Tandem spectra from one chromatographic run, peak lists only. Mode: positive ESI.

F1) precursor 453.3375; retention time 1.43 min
| m/z | интенсивность |
| ----- | ----- |
| 227.153 | 100 |
| 209.141 | 21 |
| 100.071 | 17 |
| 228.156 | 12 |
| 249.136 | 11 |
| 453.334 | 5 |
| 326.265 | 4 |
| 210.125 | 4 |

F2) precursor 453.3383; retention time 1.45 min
| m/z | интенсивность |
| ----- | ----- |
| 227.153 | 100 |
| 209.140 | 18 |
| 100.071 | 18 |
| 228.158 | 17 |
| 249.136 | 10 |
| 453.345 | 7 |
| 101.072 | 4 |
| 210.142 | 3 |
| 123.040 | 3 |

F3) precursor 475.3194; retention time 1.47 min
| m/z | интенсивность |
| ----- | ----- |
| 249.137 | 100 |
| 250.139 | 16 |
| 251.076 | 15 |
| 475.322 | 11 |
| 252.079 | 4 |

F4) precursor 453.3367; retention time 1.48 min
| m/z | интенсивность |
| ----- | ----- |
| 227.153 | 100 |
| 209.141 | 33 |
| 100.071 | 25 |
| 228.156 | 20 |
| 249.138 | 14 |
| 453.342 | 5 |
| 210.124 | 4 |
| 229.164 | 4 |
| 225.089 | 4 |

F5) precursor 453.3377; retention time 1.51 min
| m/z | интенсивность |
| ----- | ----- |
| 227.153 | 100 |
| 100.071 | 33 |
| 209.141 | 30 |
| 228.156 | 17 |
| 249.135 | 11 |
| 210.143 | 4 |
| 453.339 | 3 |
| 101.073 | 3 |

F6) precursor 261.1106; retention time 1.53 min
| m/z | интенсивность |
| ----- | ----- |
| 123.042 | 100 |
| 122.033 | 22 |
| 191.100 | 9 |
| 147.075 | 7 |
| 133.033 | 7 |
| 144.046 | 7 |
| 247.105 | 7 |
| 108.017 | 6 |
| 139.033 | 6 |
| 189.078 | 6 |

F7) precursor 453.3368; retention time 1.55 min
| m/z | интенсивность |
| ----- | ----- |
| 227.152 | 100 |
| 100.070 | 23 |
| 209.139 | 17 |
| 228.153 | 15 |
| 249.137 | 7 |
| 453.335 | 4 |
| 210.145 | 4 |
| 101.075 | 3 |
| 229.157 | 3 |

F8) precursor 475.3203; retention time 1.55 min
| m/z | интенсивность |
| ----- | ----- |
| 249.137 | 100 |
| 250.141 | 15 |
| 251.078 | 11 |
| 475.317 | 8 |

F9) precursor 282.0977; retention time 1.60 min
| m/z | интенсивность |
| ----- | ----- |
| 123.042 | 100 |
| 124.049 | 80 |
| 110.032 | 70 |
| 253.091 | 24 |
| 137.047 | 13 |
| 204.088 | 11 |
| 221.115 | 9 |
| 144.016 | 8 |
| 139.063 | 5 |
| 122.037 | 5 |

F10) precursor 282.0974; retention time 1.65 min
| m/z | интенсивность |
| ----- | ----- |
| 123.042 | 100 |
| 124.049 | 57 |
| 110.031 | 45 |
| 221.116 | 11 |
| 204.088 | 11 |
| 253.091 | 9 |
| 137.047 | 8 |
| 139.063 | 8 |
| 254.094 | 5 |
| 122.032 | 5 |

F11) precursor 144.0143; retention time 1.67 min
| m/z | интенсивность |
| ----- | ----- |
| 112.990 | 100 |
| 126.000 | 39 |
| 111.982 | 39 |
| 144.015 | 29 |
| 114.987 | 6 |
| 113.996 | 6 |
| 97.964 | 6 |
| 84.966 | 5 |
| 91.010 | 5 |
| 70.947 | 4 |

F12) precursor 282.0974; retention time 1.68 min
| m/z | интенсивность |
| ----- | ----- |
| 123.042 | 100 |
| 124.049 | 97 |
| 110.031 | 70 |
| 137.048 | 25 |
| 253.092 | 20 |
| 221.118 | 14 |
| 144.015 | 9 |
| 280.170 | 8 |
| 122.032 | 8 |
| 139.066 | 7 |

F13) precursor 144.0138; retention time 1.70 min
| m/z | интенсивность |
| ----- | ----- |
| 112.990 | 100 |
| 111.982 | 38 |
| 144.013 | 33 |
| 126.000 | 20 |
| 113.993 | 7 |
| 114.988 | 6 |
| 70.947 | 5 |
| 96.968 | 3 |
| 127.004 | 3 |
| 98.983 | 3 |

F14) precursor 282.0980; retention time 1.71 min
| m/z | интенсивность |
| ----- | ----- |
| 123.042 | 100 |
| 124.050 | 67 |
| 110.032 | 51 |
| 253.091 | 17 |
| 144.015 | 13 |
| 147.060 | 12 |
| 221.114 | 10 |
| 137.047 | 9 |
| 122.036 | 7 |
| 111.037 | 5 |

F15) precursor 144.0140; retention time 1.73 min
| m/z | интенсивность |
| ----- | ----- |
| 112.990 | 100 |
| 111.982 | 33 |
| 144.015 | 22 |
| 125.999 | 20 |
| 113.993 | 6 |
| 80.004 | 4 |
| 71.954 | 4 |
| 98.985 | 4 |

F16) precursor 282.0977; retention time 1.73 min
| m/z | интенсивность |
| ----- | ----- |
| 123.041 | 100 |
| 124.049 | 64 |
| 110.031 | 46 |
| 253.091 | 15 |
| 221.114 | 12 |
| 137.048 | 11 |
| 204.088 | 9 |
| 144.012 | 6 |
| 147.058 | 6 |
| 223.077 | 6 |

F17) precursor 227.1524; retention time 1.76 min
| m/z | интенсивность |
| ----- | ----- |
| 100.070 | 100 |
| 209.144 | 11 |
| 109.025 | 9 |
| 91.013 | 8 |
| 83.040 | 7 |
| 98.999 | 7 |
| 145.017 | 5 |
| 101.907 | 5 |
| 107.043 | 5 |
| 181.047 | 5 |

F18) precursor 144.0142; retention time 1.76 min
| m/z | интенсивность |
| ----- | ----- |
| 112.990 | 100 |
| 144.015 | 28 |
| 111.982 | 27 |
| 126.000 | 20 |
| 113.997 | 5 |
| 85.973 | 5 |
| 70.947 | 4 |
| 98.986 | 3 |

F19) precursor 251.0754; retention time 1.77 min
| m/z | интенсивность |
| ----- | ----- |
| 210.045 | 100 |
| 251.076 | 73 |
| 220.053 | 57 |
| 179.022 | 46 |
| 221.054 | 13 |
| 212.043 | 13 |
| 249.143 | 11 |
| 192.034 | 8 |
| 91.010 | 7 |
| 123.042 | 7 |

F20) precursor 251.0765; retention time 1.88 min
| m/z | интенсивность |
| ----- | ----- |
| 210.045 | 100 |
| 251.077 | 67 |
| 179.022 | 62 |
| 220.053 | 53 |
| 192.034 | 25 |
| 203.916 | 13 |
| 204.918 | 11 |
| 123.044 | 10 |
| 211.049 | 9 |
| 221.059 | 9 |

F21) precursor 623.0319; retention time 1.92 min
| m/z | интенсивность |
| ----- | ----- |
| 623.032 | 100 |
| 540.003 | 84 |
| 477.984 | 31 |
| 558.014 | 30 |
| 475.987 | 20 |
| 393.960 | 17 |
| 455.980 | 16 |
| 415.964 | 11 |
| 413.968 | 11 |
| 541.007 | 10 |

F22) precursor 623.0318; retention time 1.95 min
| m/z | интенсивность |
| ----- | ----- |
| 623.031 | 100 |
| 540.003 | 84 |
| 477.983 | 31 |
| 558.014 | 26 |
| 475.989 | 19 |
| 455.981 | 17 |
| 393.960 | 17 |
| 413.967 | 13 |
| 415.964 | 11 |
| 331.941 | 9 |

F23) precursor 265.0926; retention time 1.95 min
| m/z | интенсивность |
| ----- | ----- |
| 123.042 | 100 |
| 122.034 | 47 |
| 265.093 | 15 |
| 220.066 | 10 |
| 174.073 | 10 |
| 124.047 | 9 |
| 237.094 | 6 |
| 247.125 | 5 |
| 189.085 | 5 |
| 157.071 | 5 |

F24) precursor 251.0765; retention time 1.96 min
| m/z | интенсивность |
| ----- | ----- |
| 210.044 | 100 |
| 220.055 | 57 |
| 251.075 | 51 |
| 179.023 | 33 |
| 192.033 | 21 |
| 203.915 | 14 |
| 183.030 | 13 |
| 204.919 | 10 |
| 210.008 | 10 |
| 211.048 | 9 |

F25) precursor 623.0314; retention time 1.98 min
| m/z | интенсивность |
| ----- | ----- |
| 623.032 | 100 |
| 540.003 | 86 |
| 477.984 | 30 |
| 558.014 | 28 |
| 393.961 | 19 |
| 475.987 | 18 |
| 455.981 | 18 |
| 413.967 | 13 |
| 415.964 | 11 |
| 331.940 | 9 |

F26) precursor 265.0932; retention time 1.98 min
| m/z | интенсивность |
| ----- | ----- |
| 123.042 | 100 |
| 122.033 | 28 |
| 174.072 | 18 |
| 124.045 | 15 |
| 265.093 | 12 |
| 237.098 | 10 |
| 220.070 | 10 |
| 105.029 | 9 |
| 189.071 | 9 |
| 119.047 | 9 |

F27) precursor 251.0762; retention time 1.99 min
| m/z | интенсивность |
| ----- | ----- |
| 210.044 | 100 |
| 251.076 | 74 |
| 220.055 | 63 |
| 179.022 | 48 |
| 183.031 | 18 |
| 192.032 | 11 |
| 211.048 | 11 |
| 180.029 | 10 |
| 178.013 | 8 |
| 204.922 | 7 |

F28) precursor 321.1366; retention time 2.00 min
| m/z | интенсивность |
| ----- | ----- |
| 303.124 | 100 |
| 321.139 | 24 |
| 304.128 | 20 |
| 123.041 | 17 |
| 319.119 | 15 |
| 301.112 | 12 |
| 319.155 | 11 |
| 133.066 | 8 |
| 149.026 | 8 |
| 122.035 | 8 |

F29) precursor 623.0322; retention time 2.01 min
| m/z | интенсивность |
| ----- | ----- |
| 623.032 | 100 |
| 540.003 | 97 |
| 477.984 | 32 |
| 558.015 | 29 |
| 393.961 | 18 |
| 475.987 | 18 |
| 455.981 | 16 |
| 413.967 | 13 |
| 415.963 | 12 |
| 541.004 | 11 |

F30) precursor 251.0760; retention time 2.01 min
| m/z | интенсивность |
| ----- | ----- |
| 210.045 | 100 |
| 220.054 | 70 |
| 251.075 | 61 |
| 179.022 | 45 |
| 192.031 | 16 |
| 183.032 | 14 |
| 204.920 | 10 |
| 180.028 | 8 |
| 203.917 | 7 |
| 211.047 | 6 |

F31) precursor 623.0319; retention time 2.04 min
| m/z | интенсивность |
| ----- | ----- |
| 623.031 | 100 |
| 540.003 | 87 |
| 477.984 | 36 |
| 558.014 | 30 |
| 393.961 | 17 |
| 475.986 | 17 |
| 455.982 | 15 |
| 415.965 | 13 |
| 413.968 | 12 |
| 541.006 | 11 |

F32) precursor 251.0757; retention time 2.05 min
| m/z | интенсивность |
| ----- | ----- |
| 210.046 | 100 |
| 251.075 | 75 |
| 220.054 | 62 |
| 179.023 | 43 |
| 192.034 | 15 |
| 183.028 | 14 |
| 211.047 | 12 |
| 152.009 | 6 |
| 193.035 | 6 |
| 221.056 | 5 |

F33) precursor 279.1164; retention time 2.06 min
| m/z | интенсивность |
| ----- | ----- |
| 147.058 | 100 |
| 123.042 | 42 |
| 110.032 | 33 |
| 124.049 | 30 |
| 144.015 | 10 |
| 253.090 | 7 |
| 148.061 | 5 |
| 137.047 | 5 |
| 277.145 | 5 |
| 122.035 | 5 |

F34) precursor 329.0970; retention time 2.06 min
| m/z | интенсивность |
| ----- | ----- |
| 123.042 | 100 |
| 110.030 | 26 |
| 122.034 | 24 |
| 253.089 | 24 |
| 191.102 | 22 |
| 137.047 | 19 |
| 221.118 | 17 |
| 144.014 | 16 |
| 139.064 | 13 |
| 327.161 | 13 |

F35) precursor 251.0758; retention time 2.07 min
| m/z | интенсивность |
| ----- | ----- |
| 210.045 | 100 |
| 251.076 | 53 |
| 220.054 | 48 |
| 179.023 | 30 |
| 192.032 | 19 |
| 183.032 | 10 |
| 211.047 | 6 |
| 221.057 | 5 |
| 123.045 | 5 |
| 212.039 | 4 |

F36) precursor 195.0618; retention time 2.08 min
| m/z | интенсивность |
| ----- | ----- |
| 138.031 | 100 |
| 110.032 | 39 |
| 150.936 | 32 |
| 195.065 | 20 |
| 173.956 | 15 |
| 132.921 | 14 |
| 139.036 | 13 |
| 83.015 | 12 |
| 168.948 | 12 |
| 151.006 | 10 |

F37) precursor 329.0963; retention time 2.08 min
| m/z | интенсивность |
| ----- | ----- |
| 123.041 | 100 |
| 124.049 | 31 |
| 329.096 | 29 |
| 122.033 | 28 |
| 253.090 | 25 |
| 139.064 | 22 |
| 110.030 | 22 |
| 221.117 | 16 |
| 98.943 | 16 |
| 316.074 | 15 |

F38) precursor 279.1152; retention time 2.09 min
| m/z | интенсивность |
| ----- | ----- |
| 147.059 | 100 |
| 123.042 | 52 |
| 124.050 | 34 |
| 110.031 | 28 |
| 148.061 | 8 |
| 144.017 | 8 |
| 137.048 | 7 |
| 253.092 | 6 |
| 82.008 | 4 |
| 122.035 | 4 |

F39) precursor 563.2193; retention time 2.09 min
| m/z | интенсивность |
| ----- | ----- |
| 124.049 | 100 |
| 123.041 | 71 |
| 110.031 | 35 |
| 253.092 | 34 |
| 563.219 | 30 |
| 264.082 | 27 |
| 283.109 | 25 |
| 263.077 | 21 |
| 265.089 | 21 |
| 221.115 | 17 |

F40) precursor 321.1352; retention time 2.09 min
| m/z | интенсивность |
| ----- | ----- |
| 303.125 | 100 |
| 319.121 | 47 |
| 321.137 | 33 |
| 261.114 | 21 |
| 319.162 | 17 |
| 304.130 | 13 |
| 301.110 | 11 |
| 124.049 | 10 |
| 95.044 | 9 |
| 116.031 | 8 |

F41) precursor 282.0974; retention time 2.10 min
| m/z | интенсивность |
| ----- | ----- |
| 123.042 | 100 |
| 124.050 | 52 |
| 110.032 | 47 |
| 253.092 | 17 |
| 221.116 | 11 |
| 137.047 | 11 |
| 144.014 | 8 |
| 204.088 | 8 |
| 148.061 | 6 |
| 223.079 | 5 |

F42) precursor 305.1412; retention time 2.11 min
| m/z | интенсивность |
| ----- | ----- |
| 305.142 | 100 |
| 123.042 | 14 |
| 110.032 | 7 |
| 124.050 | 5 |
| 122.032 | 3 |
| 303.126 | 3 |
| 253.088 | 3 |
| 203.090 | 2 |
| 289.146 | 2 |
| 303.162 | 2 |

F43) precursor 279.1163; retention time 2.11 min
| m/z | интенсивность |
| ----- | ----- |
| 147.059 | 100 |
| 123.042 | 36 |
| 110.031 | 23 |
| 124.050 | 17 |
| 148.061 | 8 |
| 144.014 | 6 |
| 137.048 | 5 |
| 204.087 | 3 |
| 221.114 | 3 |

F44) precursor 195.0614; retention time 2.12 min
| m/z | интенсивность |
| ----- | ----- |
| 138.032 | 100 |
| 195.061 | 30 |
| 110.030 | 24 |
| 150.936 | 18 |
| 139.034 | 10 |
| 123.004 | 8 |
| 76.992 | 6 |
| 91.011 | 6 |
| 107.008 | 6 |
| 119.051 | 5 |

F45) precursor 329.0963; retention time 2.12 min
| m/z | интенсивность |
| ----- | ----- |
| 123.042 | 100 |
| 122.034 | 38 |
| 110.031 | 33 |
| 124.047 | 22 |
| 137.045 | 19 |
| 253.092 | 19 |
| 329.098 | 17 |
| 221.117 | 16 |
| 191.100 | 15 |
| 139.062 | 11 |

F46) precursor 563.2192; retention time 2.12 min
| m/z | интенсивность |
| ----- | ----- |
| 124.050 | 100 |
| 123.042 | 72 |
| 110.031 | 32 |
| 563.219 | 23 |
| 264.084 | 20 |
| 253.093 | 18 |
| 221.117 | 15 |
| 263.077 | 14 |
| 281.090 | 12 |
| 283.107 | 11 |

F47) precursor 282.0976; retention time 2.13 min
| m/z | интенсивность |
| ----- | ----- |
| 123.042 | 100 |
| 124.049 | 63 |
| 110.031 | 50 |
| 253.092 | 17 |
| 221.116 | 12 |
| 137.047 | 11 |
| 148.062 | 8 |
| 144.014 | 8 |
| 204.088 | 7 |
| 147.058 | 6 |

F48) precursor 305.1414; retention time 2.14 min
| m/z | интенсивность |
| ----- | ----- |
| 305.141 | 100 |
| 123.042 | 10 |
| 124.048 | 8 |
| 110.031 | 5 |
| 105.030 | 2 |
| 303.127 | 2 |
| 303.153 | 2 |
| 161.069 | 2 |
| 122.033 | 1 |
| 91.011 | 1 |

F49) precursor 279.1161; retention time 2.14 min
| m/z | интенсивность |
| ----- | ----- |
| 147.058 | 100 |
| 123.042 | 22 |
| 124.049 | 10 |
| 148.061 | 10 |
| 110.031 | 9 |
| 144.014 | 3 |

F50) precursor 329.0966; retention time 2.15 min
| m/z | интенсивность |
| ----- | ----- |
| 123.041 | 100 |
| 122.034 | 47 |
| 110.031 | 44 |
| 253.094 | 34 |
| 124.048 | 29 |
| 329.096 | 26 |
| 137.048 | 23 |
| 191.103 | 20 |
| 221.118 | 17 |
| 219.100 | 16 |

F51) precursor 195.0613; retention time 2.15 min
| m/z | интенсивность |
| ----- | ----- |
| 138.031 | 100 |
| 195.062 | 31 |
| 110.031 | 17 |
| 123.006 | 13 |
| 139.036 | 9 |
| 83.015 | 4 |
| 150.935 | 4 |
| 68.996 | 4 |
| 109.000 | 3 |
| 91.010 | 3 |

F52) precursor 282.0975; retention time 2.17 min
| m/z | интенсивность |
| ----- | ----- |
| 123.042 | 100 |
| 124.050 | 65 |
| 110.032 | 52 |
| 253.092 | 16 |
| 221.116 | 14 |
| 137.048 | 11 |
| 148.061 | 8 |
| 144.014 | 8 |
| 204.088 | 7 |
| 147.058 | 6 |

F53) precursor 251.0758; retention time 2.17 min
| m/z | интенсивность |
| ----- | ----- |
| 210.045 | 100 |
| 251.076 | 67 |
| 220.054 | 61 |
| 179.023 | 40 |
| 192.032 | 18 |
| 183.031 | 15 |
| 211.048 | 9 |
| 221.057 | 8 |
| 180.026 | 4 |
| 178.014 | 4 |

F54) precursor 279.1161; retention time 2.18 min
| m/z | интенсивность |
| ----- | ----- |
| 123.042 | 100 |
| 147.058 | 79 |
| 110.032 | 71 |
| 124.049 | 52 |
| 137.049 | 20 |
| 144.014 | 15 |
| 253.093 | 10 |
| 221.116 | 10 |
| 154.011 | 9 |
| 122.033 | 8 |

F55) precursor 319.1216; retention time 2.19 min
| m/z | интенсивность |
| ----- | ----- |
| 319.122 | 100 |
| 261.112 | 46 |
| 132.009 | 10 |
| 123.042 | 9 |
| 303.125 | 9 |
| 122.034 | 6 |
| 317.141 | 5 |
| 317.170 | 5 |
| 110.032 | 5 |
| 262.115 | 4 |

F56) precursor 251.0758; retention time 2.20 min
| m/z | интенсивность |
| ----- | ----- |
| 210.045 | 100 |
| 220.054 | 59 |
| 251.076 | 49 |
| 179.022 | 47 |
| 192.031 | 17 |
| 183.031 | 15 |
| 211.049 | 9 |
| 123.043 | 6 |
| 180.024 | 6 |
| 178.015 | 5 |

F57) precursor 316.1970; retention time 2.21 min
| m/z | интенсивность |
| ----- | ----- |
| 102.050 | 100 |
| 123.080 | 26 |
| 110.031 | 19 |
| 316.194 | 18 |
| 123.043 | 16 |
| 281.088 | 16 |
| 132.009 | 12 |
| 81.024 | 12 |
| 253.090 | 11 |
| 115.000 | 10 |

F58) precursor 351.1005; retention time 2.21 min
| m/z | интенсивность |
| ----- | ----- |
| 349.171 | 100 |
| 122.034 | 21 |
| 123.042 | 15 |
| 218.081 | 11 |
| 139.063 | 8 |
| 110.032 | 6 |
| 253.093 | 4 |
| 221.115 | 3 |
| 158.050 | 3 |
| 167.061 | 3 |

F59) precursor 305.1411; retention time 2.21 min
| m/z | интенсивность |
| ----- | ----- |
| 123.042 | 100 |
| 305.141 | 95 |
| 303.158 | 49 |
| 303.124 | 43 |
| 124.049 | 37 |
| 110.031 | 35 |
| 87.000 | 17 |
| 187.008 | 16 |
| 186.068 | 15 |
| 190.060 | 15 |

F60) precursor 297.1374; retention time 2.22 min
| m/z | интенсивность |
| ----- | ----- |
| 123.042 | 100 |
| 110.031 | 63 |
| 124.048 | 60 |
| 122.034 | 34 |
| 253.093 | 31 |
| 144.015 | 27 |
| 128.033 | 23 |
| 281.089 | 20 |
| 295.149 | 19 |
| 119.050 | 18 |

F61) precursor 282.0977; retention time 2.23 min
| m/z | интенсивность |
| ----- | ----- |
| 123.042 | 100 |
| 124.049 | 65 |
| 110.032 | 50 |
| 253.092 | 17 |
| 221.116 | 14 |
| 137.047 | 11 |
| 144.014 | 8 |
| 204.087 | 8 |
| 122.034 | 5 |
| 223.077 | 5 |

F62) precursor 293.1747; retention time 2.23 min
| m/z | интенсивность |
| ----- | ----- |
| 202.082 | 100 |
| 102.050 | 54 |
| 123.079 | 54 |
| 145.016 | 53 |
| 203.085 | 15 |
| 291.154 | 13 |
| 293.177 | 12 |
| 128.071 | 9 |
| 291.117 | 9 |
| 228.105 | 9 |

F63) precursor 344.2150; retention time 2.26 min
| m/z | интенсивность |
| ----- | ----- |
| 133.050 | 100 |
| 89.016 | 83 |
| 177.082 | 19 |
| 123.042 | 15 |
| 342.140 | 13 |
| 342.188 | 12 |
| 122.032 | 11 |
| 327.188 | 9 |
| 128.034 | 7 |
| 124.047 | 7 |

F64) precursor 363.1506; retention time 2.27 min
| m/z | интенсивность |
| ----- | ----- |
| 363.151 | 100 |
| 305.142 | 34 |
| 306.146 | 6 |
| 123.041 | 5 |
| 122.034 | 4 |
| 128.034 | 2 |
| 361.171 | 2 |
| 347.155 | 2 |
| 124.049 | 2 |
| 110.031 | 1 |

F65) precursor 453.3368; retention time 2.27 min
| m/z | интенсивность |
| ----- | ----- |
| 453.337 | 100 |
| 210.124 | 57 |
| 209.139 | 41 |
| 435.326 | 40 |
| 100.070 | 26 |
| 451.208 | 24 |
| 326.268 | 23 |
| 336.215 | 18 |
| 182.125 | 17 |
| 226.169 | 15 |

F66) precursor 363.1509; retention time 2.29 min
| m/z | интенсивность |
| ----- | ----- |
| 363.151 | 100 |
| 305.141 | 40 |
| 123.042 | 10 |
| 122.034 | 8 |
| 128.033 | 7 |
| 306.144 | 6 |
| 124.046 | 3 |
| 347.154 | 3 |
| 361.174 | 3 |
| 139.063 | 2 |

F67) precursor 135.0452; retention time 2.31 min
| m/z | интенсивность |
| ----- | ----- |
| 107.008 | 100 |
| 105.005 | 21 |
| 95.007 | 20 |
| 91.011 | 15 |
| 76.992 | 12 |
| 79.008 | 8 |
| 120.020 | 7 |
| 119.010 | 7 |
| 108.013 | 6 |
| 115.015 | 6 |

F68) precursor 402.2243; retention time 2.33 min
| m/z | интенсивность |
| ----- | ----- |
| 102.998 | 100 |
| 89.015 | 45 |
| 133.050 | 41 |
| 87.000 | 23 |
| 122.034 | 23 |
| 131.034 | 19 |
| 177.083 | 15 |
| 147.032 | 15 |
| 123.040 | 12 |
| 104.002 | 6 |

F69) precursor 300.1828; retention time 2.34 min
| m/z | интенсивность |
| ----- | ----- |
| 202.083 | 100 |
| 102.050 | 66 |
| 216.099 | 60 |
| 128.033 | 54 |
| 123.079 | 34 |
| 145.017 | 31 |
| 159.035 | 26 |
| 123.042 | 22 |
| 298.185 | 21 |
| 298.154 | 20 |

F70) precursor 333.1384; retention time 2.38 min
| m/z | интенсивность |
| ----- | ----- |
| 331.097 | 100 |
| 333.138 | 47 |
| 316.072 | 28 |
| 244.046 | 22 |
| 275.128 | 22 |
| 331.156 | 11 |
| 211.061 | 9 |
| 285.105 | 8 |
| 202.081 | 8 |
| 313.102 | 7 |

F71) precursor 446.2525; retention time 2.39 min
| m/z | интенсивность |
| ----- | ----- |
| 122.034 | 100 |
| 123.041 | 47 |
| 139.064 | 43 |
| 102.998 | 41 |
| 89.016 | 15 |
| 207.023 | 14 |
| 133.051 | 14 |
| 167.063 | 12 |
| 191.101 | 11 |
| 281.100 | 10 |

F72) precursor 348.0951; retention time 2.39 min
| m/z | интенсивность |
| ----- | ----- |
| 233.023 | 100 |
| 215.010 | 48 |
| 116.032 | 28 |
| 275.128 | 18 |
| 234.025 | 12 |
| 289.145 | 10 |
| 216.014 | 7 |
| 70.017 | 7 |
| 346.189 | 6 |
| 202.080 | 6 |

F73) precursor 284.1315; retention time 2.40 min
| m/z | интенсивность |
| ----- | ----- |
| 123.042 | 100 |
| 110.031 | 45 |
| 124.048 | 40 |
| 178.057 | 28 |
| 148.044 | 27 |
| 133.064 | 22 |
| 161.040 | 20 |
| 122.033 | 19 |
| 145.067 | 19 |
| 144.016 | 17 |

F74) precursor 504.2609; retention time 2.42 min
| m/z | интенсивность |
| ----- | ----- |
| 102.998 | 100 |
| 133.051 | 25 |
| 89.016 | 16 |
| 147.032 | 14 |
| 87.000 | 12 |
| 451.208 | 9 |
| 157.054 | 7 |
| 122.034 | 6 |
| 163.066 | 6 |
| 191.063 | 6 |

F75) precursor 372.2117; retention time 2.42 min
| m/z | интенсивность |
| ----- | ----- |
| 313.086 | 100 |
| 102.998 | 85 |
| 210.125 | 60 |
| 103.034 | 42 |
| 182.126 | 38 |
| 89.015 | 32 |
| 123.042 | 22 |
| 285.088 | 21 |
| 128.035 | 20 |
| 133.050 | 20 |

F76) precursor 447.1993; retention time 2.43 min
| m/z | интенсивность |
| ----- | ----- |
| 447.200 | 100 |
| 122.034 | 95 |
| 123.041 | 42 |
| 139.063 | 38 |
| 207.022 | 16 |
| 167.062 | 11 |
| 281.102 | 10 |
| 219.101 | 9 |
| 197.037 | 9 |
| 225.036 | 8 |

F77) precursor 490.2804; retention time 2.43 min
| m/z | интенсивность |
| ----- | ----- |
| 102.998 | 100 |
| 122.034 | 85 |
| 128.034 | 78 |
| 89.015 | 48 |
| 133.052 | 46 |
| 279.072 | 33 |
| 123.043 | 33 |
| 488.270 | 29 |
| 131.035 | 26 |
| 488.227 | 24 |

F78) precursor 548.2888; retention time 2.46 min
| m/z | интенсивность |
| ----- | ----- |
| 102.998 | 100 |
| 133.050 | 31 |
| 89.016 | 22 |
| 147.033 | 13 |
| 87.000 | 13 |
| 495.239 | 13 |
| 235.095 | 11 |
| 122.032 | 11 |
| 123.043 | 10 |
| 177.083 | 9 |

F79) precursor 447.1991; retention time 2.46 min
| m/z | интенсивность |
| ----- | ----- |
| 447.200 | 100 |
| 122.034 | 78 |
| 139.063 | 32 |
| 123.041 | 32 |
| 167.062 | 10 |
| 207.023 | 9 |
| 225.035 | 9 |
| 281.103 | 8 |
| 219.101 | 7 |
| 197.036 | 7 |

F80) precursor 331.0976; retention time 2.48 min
| m/z | интенсивность |
| ----- | ----- |
| 331.098 | 100 |
| 316.073 | 33 |
| 244.045 | 18 |
| 211.062 | 9 |
| 317.075 | 6 |
| 285.089 | 4 |
| 243.038 | 4 |
| 245.050 | 3 |
| 272.079 | 3 |
| 315.066 | 2 |

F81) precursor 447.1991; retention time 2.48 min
| m/z | интенсивность |
| ----- | ----- |
| 447.199 | 100 |
| 122.034 | 82 |
| 123.041 | 37 |
| 139.064 | 34 |
| 207.022 | 13 |
| 281.103 | 11 |
| 167.063 | 10 |
| 197.037 | 8 |
| 219.100 | 7 |
| 191.103 | 7 |

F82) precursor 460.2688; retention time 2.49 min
| m/z | интенсивность |
| ----- | ----- |
| 122.034 | 100 |
| 89.016 | 23 |
| 123.040 | 20 |
| 139.064 | 18 |
| 102.998 | 17 |
| 133.051 | 16 |
| 167.063 | 13 |
| 267.048 | 11 |
| 391.224 | 11 |
| 103.034 | 10 |

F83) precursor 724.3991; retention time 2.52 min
| m/z | интенсивность |
| ----- | ----- |
| 102.998 | 100 |
| 133.050 | 23 |
| 147.032 | 23 |
| 235.096 | 16 |
| 191.064 | 16 |
| 724.398 | 16 |
| 447.199 | 12 |
| 177.083 | 12 |
| 89.016 | 10 |
| 131.034 | 10 |

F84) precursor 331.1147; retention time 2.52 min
| m/z | интенсивность |
| ----- | ----- |
| 313.104 | 100 |
| 215.057 | 89 |
| 229.074 | 85 |
| 285.107 | 82 |
| 259.132 | 72 |
| 257.072 | 62 |
| 271.089 | 51 |
| 257.112 | 50 |
| 189.038 | 46 |
| 201.076 | 45 |

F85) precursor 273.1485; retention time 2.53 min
| m/z | интенсивность |
| ----- | ----- |
| 273.149 | 100 |
| 116.032 | 18 |
| 214.156 | 15 |
| 102.014 | 12 |
| 213.056 | 6 |
| 162.044 | 5 |
| 188.079 | 5 |
| 185.058 | 5 |
| 135.045 | 4 |
| 128.031 | 4 |

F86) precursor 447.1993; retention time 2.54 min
| m/z | интенсивность |
| ----- | ----- |
| 122.034 | 100 |
| 447.199 | 87 |
| 123.041 | 44 |
| 139.063 | 38 |
| 377.203 | 28 |
| 207.023 | 15 |
| 167.062 | 14 |
| 391.221 | 13 |
| 89.015 | 10 |
| 281.102 | 9 |

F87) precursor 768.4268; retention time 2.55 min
| m/z | интенсивность |
| ----- | ----- |
| 102.998 | 100 |
| 133.050 | 26 |
| 147.032 | 22 |
| 235.096 | 18 |
| 191.064 | 16 |
| 768.426 | 14 |
| 131.034 | 11 |
| 177.084 | 10 |
| 89.016 | 10 |
| 207.097 | 10 |

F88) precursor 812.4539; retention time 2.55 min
| m/z | интенсивность |
| ----- | ----- |
| 102.998 | 100 |
| 147.032 | 34 |
| 133.050 | 32 |
| 812.456 | 24 |
| 191.064 | 22 |
| 235.096 | 16 |
| 177.083 | 15 |
| 89.016 | 12 |
| 207.098 | 10 |
| 163.066 | 9 |

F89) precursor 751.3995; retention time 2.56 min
| m/z | интенсивность |
| ----- | ----- |
| 102.998 | 100 |
| 133.050 | 45 |
| 243.066 | 44 |
| 106.025 | 36 |
| 417.163 | 27 |
| 225.081 | 26 |
| 89.016 | 25 |
| 447.199 | 24 |
| 317.133 | 22 |
| 147.031 | 20 |

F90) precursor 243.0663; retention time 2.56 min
| m/z | интенсивность |
| ----- | ----- |
| 172.057 | 100 |
| 216.052 | 80 |
| 198.040 | 71 |
| 243.067 | 52 |
| 170.041 | 30 |
| 145.042 | 20 |
| 200.056 | 14 |
| 130.029 | 10 |
| 173.060 | 10 |
| 217.056 | 8 |

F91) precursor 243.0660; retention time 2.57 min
| m/z | интенсивность |
| ----- | ----- |
| 172.057 | 100 |
| 216.053 | 73 |
| 198.040 | 66 |
| 243.067 | 49 |
| 170.042 | 32 |
| 145.043 | 21 |
| 200.056 | 11 |
| 130.029 | 10 |
| 217.056 | 8 |
| 173.061 | 8 |

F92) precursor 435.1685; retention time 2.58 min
| m/z | интенсивность |
| ----- | ----- |
| 132.008 | 100 |
| 93.011 | 16 |
| 150.022 | 14 |
| 433.227 | 12 |
| 133.011 | 12 |
| 106.024 | 9 |
| 122.034 | 9 |
| 103.000 | 9 |
| 161.066 | 9 |
| 361.175 | 8 |

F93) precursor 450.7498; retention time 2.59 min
| m/z | интенсивность |
| ----- | ----- |
| 102.998 | 100 |
| 448.202 | 82 |
| 449.214 | 81 |
| 208.070 | 59 |
| 122.034 | 55 |
| 207.067 | 45 |
| 448.262 | 39 |
| 133.050 | 35 |
| 128.033 | 32 |
| 87.000 | 28 |

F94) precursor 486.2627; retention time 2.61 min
| m/z | интенсивность |
| ----- | ----- |
| 102.998 | 100 |
| 133.051 | 67 |
| 86.999 | 38 |
| 89.016 | 37 |
| 484.205 | 32 |
| 330.106 | 28 |
| 483.248 | 27 |
| 117.016 | 26 |
| 177.085 | 25 |
| 102.027 | 23 |

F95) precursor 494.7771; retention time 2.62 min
| m/z | интенсивность |
| ----- | ----- |
| 492.251 | 100 |
| 102.999 | 92 |
| 465.238 | 81 |
| 133.051 | 80 |
| 122.034 | 79 |
| 89.015 | 60 |
| 479.225 | 60 |
| 128.034 | 58 |
| 123.041 | 57 |
| 265.089 | 49 |

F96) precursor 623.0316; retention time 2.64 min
| m/z | интенсивность |
| ----- | ----- |
| 623.032 | 100 |
| 540.003 | 90 |
| 477.984 | 31 |
| 558.014 | 30 |
| 393.961 | 21 |
| 475.987 | 17 |
| 455.981 | 17 |
| 413.970 | 13 |
| 415.963 | 11 |
| 541.005 | 10 |

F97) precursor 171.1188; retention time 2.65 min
| m/z | интенсивность |
| ----- | ----- |
| 71.996 | 100 |
| 79.007 | 20 |
| 89.026 | 14 |
| 129.033 | 11 |
| 115.018 | 10 |
| 146.025 | 9 |
| 169.053 | 9 |
| 155.055 | 9 |
| 91.010 | 9 |
| 131.049 | 8 |

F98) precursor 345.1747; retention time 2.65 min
| m/z | интенсивность |
| ----- | ----- |
| 273.149 | 100 |
| 345.175 | 69 |
| 274.152 | 12 |
| 159.085 | 3 |

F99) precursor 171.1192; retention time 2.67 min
| m/z | интенсивность |
| ----- | ----- |
| 71.997 | 100 |
| 83.040 | 16 |
| 89.027 | 15 |
| 128.026 | 15 |
| 115.017 | 14 |
| 155.032 | 11 |
| 171.121 | 10 |
| 97.021 | 10 |
| 81.025 | 8 |
| 141.035 | 8 |

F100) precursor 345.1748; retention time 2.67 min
| m/z | интенсивность |
| ----- | ----- |
| 273.148 | 100 |
| 345.176 | 64 |
| 271.135 | 12 |
| 274.153 | 11 |
| 343.159 | 7 |
| 159.085 | 6 |
| 133.066 | 5 |
| 119.048 | 5 |
| 109.061 | 4 |
| 121.063 | 4 |

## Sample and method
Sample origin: Pseudo-nitzschia multistriata
Mass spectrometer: impact HD
Preparation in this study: Cells dried and extracted with methanol; supernatants extracted by C18 solid phase extraction and eluted with methanol. UPLC Kinetex C18 column, Bruker Maxis Impact Q-TOF, ESI positive mode.
Study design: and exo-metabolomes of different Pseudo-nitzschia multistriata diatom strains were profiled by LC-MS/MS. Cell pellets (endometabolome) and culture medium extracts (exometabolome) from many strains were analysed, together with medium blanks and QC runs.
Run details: extract: methanol; C18 solid phase extraction; material: culture supernatant (exometabolome)
Title: Pseudo-nitzschia multistriata
